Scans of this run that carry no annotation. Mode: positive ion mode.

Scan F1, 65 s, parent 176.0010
52.083 42
56.990 49
60.995 44
89.977 51
92.987 55
97.993 878
98.992 51
99.989 178
101.001 431
105.975 53
106.998 455
107.999 102
110.996 57
116.004 205
116.978 45
117.001 66
117.994 55
125.014 79
129.070 49
129.989 55
135.092 49
136.940 57
136.999 999
137.133 47
137.997 155
138.997 73
140.006 59
140.100 64
145.987 55
146.005 399
147.004 185
147.985 59
157.964 85

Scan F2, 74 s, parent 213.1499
97.992 465
106.999 494
116.002 95
125.988 81
128.988 113
136.999 999
137.054 108
137.997 225
146.006 519
147.074 90
156.096 92
176.005 462
188.028 95
194.980 97
197.162 106

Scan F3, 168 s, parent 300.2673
111.124 346
140.140 254
144.991 286
146.107 281
151.064 265
155.097 243
162.973 632
174.051 254
175.093 373
176.005 292
176.944 265
179.103 286
179.183 275
183.100 427
184.140 254
194.824 243
200.998 275
211.992 356
219.099 464
220.072 265
220.103 346
222.011 486
223.132 346
236.164 243
237.068 254
240.985 999
248.163 259
257.246 659
257.977 405
260.031 259
261.066 254
264.081 254
270.194 243
281.095 384
285.094 281
298.681 324

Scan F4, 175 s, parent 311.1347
128.961 523
135.074 654
136.973 523
141.082 452
143.978 654
145.079 654
149.018 452
151.071 607
152.951 630
161.089 642
164.119 607
167.113 690
175.098 488
177.132 452
185.089 488
187.079 452
191.100 476
193.048 583
199.143 464
210.959 511
229.103 547
230.957 511
232.105 523
234.961 452
235.043 476
236.126 999
239.138 488
240.108 666
251.065 452
262.966 535
266.135 523
275.147 571
288.995 476
294.168 595
309.142 928
309.201 832

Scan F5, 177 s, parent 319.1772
123.039 170
133.096 113
160.097 90
162.971 999
164.968 90
169.015 103
173.134 100
180.980 185
189.124 96
191.100 90
199.104 94
208.100 94
209.132 96
231.140 88
233.097 84
239.147 86
240.987 710
241.991 217
242.980 84
243.137 94
251.128 101
253.011 86
253.037 107
265.052 88
266.113 88
272.223 84
278.163 109
278.348 84
288.089 88
297.121 115
301.175 377
303.235 92
305.120 88
308.268 92
317.170 765
317.279 84

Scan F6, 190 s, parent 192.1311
94.899 170
103.948 186
107.962 163
108.119 178
115.976 143
119.048 999
120.048 380
124.036 163
128.984 217
133.966 151
134.974 190
139.028 170
142.093 155
144.048 197
147.093 240
149.969 132
150.939 174
152.137 155
153.037 151
153.071 147
153.964 143
163.119 310
167.976 170
177.118 151
178.070 155
180.967 135

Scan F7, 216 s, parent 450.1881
107.058 825
135.116 603
137.092 571
149.021 666
149.094 603
217.117 650
248.091 650
268.121 777
286.312 587
295.188 698
313.159 650
322.209 809
323.246 698
325.867 650
328.196 603
328.899 761
346.969 603
361.980 809
368.214 825
369.242 698
373.173 603
374.092 841
375.055 999
385.191 698
389.127 777
395.122 714
400.238 603
401.099 745
409.026 650
425.717 634
428.659 729
433.283 745
433.942 666
434.261 603
447.275 682
448.212 603

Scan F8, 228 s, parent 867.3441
185.092 70
216.918 60
233.824 59
248.198 67
343.187 57
360.271 72
414.872 75
437.189 347
438.200 43
451.044 55
453.167 999
454.168 233
454.263 53
455.175 96
455.294 65
456.168 96
509.871 50
571.955 70
645.009 70
665.931 55
681.742 53
682.979 52
685.212 56
704.885 56
735.975 62
802.829 57
803.709 59

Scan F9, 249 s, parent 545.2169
133.096 656
149.021 765
159.074 609
185.946 593
194.005 609
217.088 718
226.951 734
240.994 703
257.198 656
274.078 562
286.315 905
322.180 749
328.895 656
334.161 718
350.004 703
350.895 671
359.881 578
360.890 687
384.866 593
391.824 749
401.225 578
411.089 687
424.888 874
434.231 625
457.773 671
459.149 796
465.255 687
486.280 749
491.252 687
498.989 734
513.201 749
516.855 703
525.717 812
542.228 593
542.317 718
543.322 999

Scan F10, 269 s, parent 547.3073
98.923 455
119.084 444
126.131 488
133.094 455
138.090 999
181.141 577
182.129 621
183.105 844
206.084 455
222.129 511
238.154 466
239.067 544
254.200 511
265.169 511
280.161 555
280.194 688
286.241 644
288.955 466
293.199 577
294.173 466
311.166 610
320.190 632
321.191 921
337.223 522
365.211 721
366.234 544
373.084 555
375.236 522
377.217 488
437.298 677
446.275 511
463.319 588
466.102 511
468.279 566
545.344 588
545.571 466

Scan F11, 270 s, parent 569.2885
117.090 703
171.104 678
210.953 543
226.952 543
238.111 518
283.202 555
285.191 604
293.851 543
299.160 666
302.194 703
303.177 493
319.182 629
331.188 506
347.919 654
359.202 493
374.219 530
385.230 530
387.242 999
388.227 974
395.945 543
430.242 518
433.237 506
435.178 543
453.885 506
458.276 518
471.338 678
484.251 765
486.862 493
487.836 543
490.124 580
496.251 629
507.927 592
510.878 555
527.316 568
541.310 876
542.336 506

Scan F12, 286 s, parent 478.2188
165.074 675
186.101 573
217.094 675
224.941 573
241.164 631
265.127 631
269.151 602
274.902 573
279.219 573
282.866 617
312.085 631
335.866 587
345.258 646
351.134 690
353.139 646
371.996 999
380.257 631
385.077 631
394.109 617
400.130 617
401.740 631
419.689 631
420.024 617
421.130 852
434.144 646
438.910 587
440.178 602
442.250 881
451.285 705
452.249 602
455.111 734
468.240 631
472.048 602
474.870 675
474.988 734
476.241 646

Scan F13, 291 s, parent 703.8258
195.108 67
207.183 136
216.112 72
220.035 71
248.098 74
294.171 117
313.194 105
416.205 72
417.714 91
424.158 69
424.223 275
425.230 125
426.236 133
431.226 69
432.195 99
438.173 273
439.178 99
440.171 92
456.248 163
457.248 141
458.226 205
475.226 999
475.722 531
476.086 75
476.223 893
476.726 309
477.221 248
477.722 225
494.190 88
495.218 72
496.202 134
497.202 82
502.152 78
596.138 88
632.162 72
697.489 92

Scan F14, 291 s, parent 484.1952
93.068 54
109.098 50
118.949 60
134.056 79
137.052 65
165.058 75
177.031 52
183.020 79
183.065 74
189.160 57
202.033 54
236.039 65
252.967 53
257.173 56
263.975 54
277.131 75
280.022 57
283.932 53
296.089 53
328.224 58
388.247 69
424.218 105
425.221 199
425.270 62
426.222 127
427.237 66
453.228 53
456.239 163
456.662 52
457.254 109
458.240 96
467.190 60
468.171 58
480.222 114
481.232 999
482.234 516

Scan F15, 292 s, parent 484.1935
160.970 46
161.131 45
170.940 62
182.079 75
198.963 50
199.140 46
219.054 44
229.064 48
234.022 54
246.026 51
247.070 62
313.110 44
388.234 73
389.252 47
413.162 44
420.265 47
424.223 161
425.231 110
426.232 45
427.225 47
438.706 46
446.444 46
455.680 55
456.245 170
457.267 68
467.696 44
468.210 66
469.154 52
475.215 78
478.201 51
480.177 45
480.225 94
480.316 57
481.231 999
481.312 44
482.235 571

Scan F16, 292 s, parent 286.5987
45.952 412
50.992 500
160.992 380
174.030 452
186.976 396
200.139 404
201.100 491
201.120 404
202.021 951
203.004 412
205.008 619
209.078 452
209.112 396
210.075 460
216.112 396
221.000 396
222.014 428
232.084 396
248.101 999
249.101 809
258.157 452
260.102 436
262.154 698
272.131 523
280.158 650

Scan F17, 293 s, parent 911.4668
164.070 62
189.161 51
200.045 80
202.047 54
207.168 51
218.055 307
220.054 108
424.222 683
425.227 176
426.221 222
456.249 999
457.254 262
458.247 310
459.247 94

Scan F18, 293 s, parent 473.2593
119.053 113
137.060 162
145.005 102
154.040 139
164.075 137
172.051 102
182.042 102
183.014 210
184.000 134
184.032 104
195.108 100
200.046 152
202.902 106
219.060 102
220.048 102
262.144 325
294.165 228
312.198 119
316.121 102
330.142 100
342.145 299
368.161 102
368.185 111
406.208 119
424.224 999
425.229 182
426.223 336
432.205 178
438.171 303
453.677 110
456.250 585
457.254 175
458.244 221
458.779 113
459.255 134
471.303 137

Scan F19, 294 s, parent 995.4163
76.874 89
294.173 160
333.202 98
344.142 89
361.159 87
410.169 214
414.235 94
420.167 115
432.188 260
432.305 83
433.205 123
434.196 260
438.170 429
439.177 214
440.165 140
456.197 79
457.191 83
459.188 83
478.231 664
479.236 206
480.228 268
481.222 115
493.802 90
494.195 485
495.195 296
496.199 321
497.189 96
517.209 85
536.182 85
536.331 92
539.179 87
540.198 999
541.201 395
542.206 491
543.950 89
546.213 121

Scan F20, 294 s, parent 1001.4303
217.117 54
247.082 56
265.179 50
279.156 54
295.180 54
310.144 50
358.282 59
363.151 56
432.214 57
434.178 52
438.177 77
439.168 68
440.166 173
442.267 62
443.184 52
450.144 55
454.199 49
475.226 60
478.230 999
479.235 298
480.228 372
481.230 216
482.203 52
495.224 68
526.224 49
540.202 101
541.203 128
542.081 77
542.203 117
543.188 62
546.170 61
546.206 126
547.244 88
547.358 49
614.171 52
775.288 62

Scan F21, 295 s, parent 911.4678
98.060 41
109.102 48
124.119 42
137.057 48
156.028 49
164.069 64
165.050 41
182.076 46
183.022 68
189.166 66
200.044 136
201.052 73
202.048 69
207.169 69
218.054 266
220.052 89
224.197 61
236.197 62
314.114 55
370.238 44
371.238 66
388.683 51
406.220 53
424.223 817
425.228 266
426.222 181
427.222 90
453.296 55
456.249 999
456.325 75
457.253 430
458.246 451
459.250 143

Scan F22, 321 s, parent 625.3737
121.064 550
156.073 521
170.090 637
175.954 521
178.129 594
189.088 709
229.115 666
255.086 594
274.153 594
303.159 565
311.129 652
320.902 565
329.061 536
343.145 681
357.137 666
357.205 536
359.205 536
424.908 999
446.927 594
463.865 550
468.321 739
482.236 521
503.954 666
504.799 521
516.131 768
546.304 652
547.175 507
559.950 536
560.001 521
561.062 550
568.369 536
570.844 521
613.889 637
622.364 478
623.406 623
623.448 637

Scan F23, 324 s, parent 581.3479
158.963 699
171.065 642
193.122 542
199.092 614
229.040 542
232.092 685
233.115 799
257.192 685
266.188 571
297.022 685
301.173 571
341.161 671
377.216 699
399.259 628
424.925 556
426.144 556
427.193 556
439.836 585
443.241 714
458.292 699
467.822 585
475.260 585
484.495 628
494.190 642
498.012 714
510.927 771
523.670 600
525.849 585
526.192 600
534.194 600
535.234 642
542.859 699
576.408 999
578.149 799
578.348 699
579.359 628

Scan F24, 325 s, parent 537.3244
105.080 710
142.048 460
170.085 539
171.065 999
186.114 644
186.922 578
195.077 631
203.061 500
215.086 500
216.092 671
241.084 605
241.133 526
263.147 578
271.068 500
271.143 473
277.085 460
279.188 723
288.152 565
334.114 657
355.068 684
359.168 513
379.163 486
383.228 513
405.238 513
419.844 618
426.217 696
449.768 500
466.145 486
479.235 473
528.500 552
535.114 513

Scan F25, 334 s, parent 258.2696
109.104 412
122.098 449
127.085 430
137.091 412
151.951 394
160.992 412
162.057 330
163.042 467
179.958 999
189.190 541
198.105 504
211.198 403
212.108 467
212.212 367
215.902 385
216.935 293
217.111 495
232.933 339
240.253 394
246.938 357
255.945 430
256.181 440
256.265 696

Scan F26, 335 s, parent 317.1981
101.945 131
153.086 150
162.976 143
193.092 221
212.891 146
217.158 131
240.993 218
242.294 199
257.962 143
262.051 135
269.164 255
271.147 169
275.190 146
275.893 169
281.910 195
297.063 154
314.986 143
315.143 244
315.182 139
315.222 999

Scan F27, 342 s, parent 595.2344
139.014 671
149.091 741
173.139 982
236.094 723
293.210 741
295.334 655
303.153 671
321.238 723
322.899 620
325.027 913
335.283 706
338.180 913
343.146 655
355.230 706
376.896 620
386.247 827
388.860 861
401.254 671
425.763 603
443.438 810
458.945 741
469.197 603
471.818 741
482.881 671
492.821 723
497.249 655
505.767 671
520.978 655
522.774 844
592.355 723
593.374 999

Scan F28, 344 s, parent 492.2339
128.138 266
155.070 231
235.113 241
242.278 215
258.893 251
265.176 205
288.924 435
314.919 220
330.247 184
356.014 195
356.918 215
363.227 205
393.201 184
395.893 195
405.014 215
413.126 179
413.261 205
415.277 205
417.165 215
418.276 266
424.207 195
429.021 220
433.232 184
435.888 297
453.279 184
456.347 225
464.745 251
466.773 220
482.154 179
490.260 999
490.343 179

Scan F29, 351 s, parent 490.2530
133.089 640
147.006 671
208.086 796
216.921 624
218.925 593
277.748 843
288.913 671
308.862 546
324.682 655
327.187 765
353.207 718
356.890 577
357.845 640
365.144 999
383.151 983
385.972 718
401.168 890
407.168 702
408.020 749
408.173 515
415.151 562
420.252 671
425.902 608
442.173 702
442.219 546
443.190 624
446.276 577
454.301 468
456.239 608
472.276 546
477.407 624
488.322 874

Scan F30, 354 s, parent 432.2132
158.961 733
191.136 733
191.213 966
226.947 749
229.094 783
234.787 716
257.119 700
260.998 650
276.079 833
296.881 850
309.822 633
323.135 916
333.801 716
352.926 616
353.263 600
358.026 650
363.037 733
368.679 999
396.099 633
412.313 766
415.247 866
429.269 999
429.307 400
430.275 550
430.313 550

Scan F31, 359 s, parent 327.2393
93.065 364
137.131 458
160.924 437
177.107 364
220.905 375
237.085 521
242.117 500
243.848 489
245.074 448
251.125 396
253.204 385
254.143 437
258.137 468
269.271 458
279.116 416
285.271 999
285.305 573
286.274 354
290.170 531
303.928 427
325.160 458
325.248 375

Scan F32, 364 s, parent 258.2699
101.948 94
109.102 170
134.097 153
141.122 143
142.079 160
155.105 143
162.968 122
179.959 150
189.042 153
189.154 167
200.956 150
202.083 178
203.972 160
211.077 178
212.758 146
223.094 122
236.940 202
241.204 184
251.769 122
256.259 257
256.297 999

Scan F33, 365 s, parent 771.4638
109.061 907
239.140 907
252.910 722
265.159 722
295.963 722
353.300 740
354.202 980
356.198 758
360.920 777
405.318 888
429.173 925
436.698 869
439.039 758
473.825 962
481.193 795
495.115 832
503.137 888
548.754 869
551.761 907
567.032 722
598.877 740
603.787 907
620.624 999
629.741 740
646.155 795
648.251 740
658.779 980
671.917 703
678.158 740
679.060 851
690.791 943
699.366 758
708.009 888
753.446 703
768.402 962
769.546 795

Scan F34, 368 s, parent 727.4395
133.083 488
158.961 999
173.073 476
178.108 534
184.105 488
216.918 441
247.126 615
251.065 453
263.157 500
301.129 453
302.162 488
337.272 453
343.183 546
375.206 511
379.170 465
406.932 557
414.268 523
481.652 500
487.194 523
506.170 488
515.251 569
540.275 453
556.753 557
576.878 465
593.833 592
595.964 639
623.773 453
642.968 511
643.331 557
669.769 557
705.852 557
723.458 465
723.503 720
724.502 511
725.285 511
725.531 500

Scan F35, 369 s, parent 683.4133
133.081 528
255.163 482
284.976 574
301.138 482
303.163 494
332.188 505
336.172 689
343.150 551
354.041 482
380.292 540
381.251 620
403.222 517
406.955 562
407.237 482
431.292 517
472.263 459
478.856 459
514.343 459
514.889 459
517.290 459
545.813 585
552.375 459
563.290 528
566.829 528
571.316 597
597.326 551
598.333 540
617.441 459
626.345 494
636.780 608
660.809 505
679.473 999
681.060 459
681.325 459
681.401 723
681.491 723

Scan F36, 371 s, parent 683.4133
127.034 519
167.103 461
216.921 346
226.951 423
262.103 480
276.102 394
277.920 461
293.230 394
301.146 644
303.140 375
419.224 404
424.880 452
428.308 346
476.850 423
478.886 394
510.850 413
512.151 365
513.161 384
517.295 442
521.568 384
528.807 346
533.090 384
547.022 384
547.294 375
549.963 442
562.837 432
575.821 413
581.888 509
598.312 404
642.911 519
643.401 413
673.073 423
679.512 490
680.416 355
680.489 999
680.545 490

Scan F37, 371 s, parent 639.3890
146.081 493
173.131 582
226.947 619
268.955 480
271.146 696
287.232 582
293.199 480
335.859 455
348.294 670
363.185 519
419.232 468
443.232 557
461.434 544
467.861 468
472.916 708
501.095 582
552.075 506
553.298 303
553.395 645
554.313 455
559.819 619
587.350 443
595.382 367
597.378 443
607.348 468
635.444 443
636.337 493
636.393 999
636.452 771
637.339 367
637.396 430
637.452 519

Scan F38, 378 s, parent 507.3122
127.034 666
145.103 841
156.073 719
157.142 807
171.052 649
199.109 736
209.118 614
214.116 946
230.086 824
232.095 666
239.153 684
246.113 666
259.108 841
270.901 894
278.010 824
287.141 684
288.916 649
308.859 912
335.159 841
345.177 701
367.965 999
372.162 701
373.884 614
378.981 614
379.772 719
381.185 649
383.142 631
400.923 666
407.204 666
421.222 859
422.231 596
424.215 701
448.321 701
450.279 719
460.989 666
505.435 771

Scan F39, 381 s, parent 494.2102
135.037 926
163.111 653
184.067 908
188.922 708
218.074 653
226.947 726
266.146 926
288.914 999
292.917 690
327.194 872
350.183 817
359.187 781
363.884 690
370.846 781
383.271 981
389.280 690
410.396 708
415.232 799
415.293 890
418.064 708
425.931 781
437.246 653
438.022 653
447.327 799
455.294 835
459.307 653
459.542 926
460.366 653
460.763 762
461.336 817
463.273 835
476.255 653
480.482 726
492.202 672
492.246 908
492.309 781

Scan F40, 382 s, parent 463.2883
134.097 510
141.046 265
143.023 245
173.138 252
199.088 313
206.992 319
208.986 265
211.144 292
219.096 999
220.093 231
232.099 265
242.978 408
244.113 252
244.969 951
246.973 265
264.900 272
275.986 238
309.195 333
314.757 292
337.027 272
337.168 197
338.161 381
351.850 299
373.207 279
377.196 517
378.187 238
379.105 258
410.319 285
421.191 285
422.307 272
424.166 279
461.216 252

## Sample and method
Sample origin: Cyanobacteria
MS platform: maXis
Preparation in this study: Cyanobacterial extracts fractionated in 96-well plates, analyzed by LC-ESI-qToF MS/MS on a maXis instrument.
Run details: method: LC-ESI-qToF MS/MS, maXis
Project: Cyanobacteria
